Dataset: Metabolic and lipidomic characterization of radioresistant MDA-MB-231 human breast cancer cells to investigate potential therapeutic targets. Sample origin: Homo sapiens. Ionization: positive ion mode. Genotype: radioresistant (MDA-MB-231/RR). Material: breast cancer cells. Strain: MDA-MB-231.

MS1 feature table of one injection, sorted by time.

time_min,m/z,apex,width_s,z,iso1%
1.00,805.7,2.2e4,2,-,-
1.00,685.0,2.1e4,4,-,-
1.00,705.3,1.9e4,7,-,-
1.00,642.2,1.8e4,4,-,-
1.00,623.8,1.8e4,8,-,-
1.00,632.9,1.8e4,5,-,-
1.00,768.4,2.6e4,3,-,-
1.00,821.0,2.5e4,6,-,-
1.00,1026.5,2.0e4,3,1,69
1.00,613.2,2.0e4,1,-,-
1.00,1055.9,1.9e4,5,-,-
1.00,772.9,2.1e4,3,-,-
1.00,719.7,2.1e4,4,-,-
1.00,592.2,2.0e4,1,-,-
1.00,987.0,2.0e4,6,-,-
1.00,759.9,2.8e4,2,-,-
1.00,1129.4,1.8e4,1,-,-
1.01,1033.8,2.2e4,5,-,-
1.01,598.8,2.1e4,5,-,-
1.01,1008.6,1.9e4,1,-,-
1.01,815.6,3.0e4,6,-,-
1.01,508.6,2.9e4,5,-,-
1.01,1034.4,2.3e4,6,-,-
1.01,577.7,2.3e4,5,-,-
1.01,775.4,2.7e4,11,-,-
1.01,805.3,2.4e4,2,-,-
1.01,777.5,1.9e4,4,-,-
1.01,609.6,2.9e4,5,-,-
1.01,816.0,2.1e4,4,-,-
1.01,594.5,2.0e4,1,-,-
1.01,811.8,1.9e4,2,-,-
1.01,614.1,1.8e4,5,-,-
1.01,578.8,3.5e4,8,-,-
1.01,585.3,2.6e4,7,-,-
1.01,798.3,2.3e4,7,-,-
1.01,1037.5,2.2e4,3,-,-
1.01,621.1,2.1e4,6,-,-
1.01,623.1,1.9e4,10,-,-
1.01,1018.9,1.8e4,2,1,67
1.02,776.3,2.9e4,2,-,-
1.02,626.8,2.4e4,8,-,-
1.02,613.2,2.1e4,2,-,-
1.02,828.3,1.9e4,6,-,-
1.02,817.9,2.9e4,8,-,-
1.02,612.6,2.8e4,2,-,-
1.02,625.0,2.8e4,8,-,-
1.02,778.4,1.8e4,6,-,-
1.02,640.0,1.8e4,5,-,-
1.02,814.6,2.7e4,5,-,-
1.02,1035.1,2.5e4,9,-,-
1.02,776.9,2.0e4,7,-,-
1.02,812.3,1.8e4,6,-,-
1.02,895.6,2.9e4,8,-,-
1.02,772.7,2.3e4,4,-,-
1.02,796.6,2.2e4,15,-,-
1.02,595.2,3.2e4,2,-,-
1.02,834.9,2.2e4,8,-,-
1.02,983.2,2.2e4,1,-,-
1.03,831.7,2.4e4,16,-,-
1.03,822.9,2.3e4,8,-,-
1.03,641.4,1.9e4,1,-,-
1.03,1168.5,1.9e4,7,-,-
1.03,608.6,2.8e4,6,-,-
1.03,639.1,2.2e4,7,-,-
1.03,1168.7,2.2e4,3,-,-
1.03,1042.6,2.1e4,2,1,44
1.03,754.4,2.0e4,2,-,-
1.03,684.2,2.0e4,4,-,-
1.03,828.1,1.9e4,2,-,-
1.03,774.8,3.1e4,2,-,-
1.03,719.1,2.5e4,1,-,-
1.03,797.4,2.5e4,10,-,-
1.03,734.0,2.3e4,4,-,-
1.03,806.3,2.1e4,6,-,-
1.03,1039.9,2.1e4,5,-,-
1.03,784.3,2.0e4,1,-,-
1.03,764.0,1.8e4,6,-,-
1.03,734.5,3.4e4,7,-,-
1.03,759.7,3.1e4,1,-,-
1.03,721.5,2.4e4,4,1,58
1.03,821.3,2.2e4,3,-,-
1.03,1043.3,2.1e4,2,-,-
1.03,985.5,2.9e4,3,1,81
1.03,1033.0,2.2e4,4,-,-
1.03,577.7,2.2e4,3,-,-
1.03,812.5,2.1e4,7,-,-
1.03,640.3,2.0e4,13,-,-
1.03,766.3,1.9e4,9,-,-
1.04,832.7,2.7e4,14,-,-
1.04,785.1,2.8e4,3,-,-
1.04,564.2,2.5e4,8,-,-
1.04,763.2,2.0e4,2,-,-
1.04,615.1,3.3e4,4,-,-
1.04,748.3,2.2e4,7,-,-
1.04,809.4,2.0e4,7,-,-
1.04,704.5,1.9e4,2,-,-
1.04,680.4,1.9e4,2,-,-
1.04,752.6,1.8e4,1,-,-
1.04,622.8,1.8e4,2,-,-
1.04,810.5,3.0e4,5,-,-
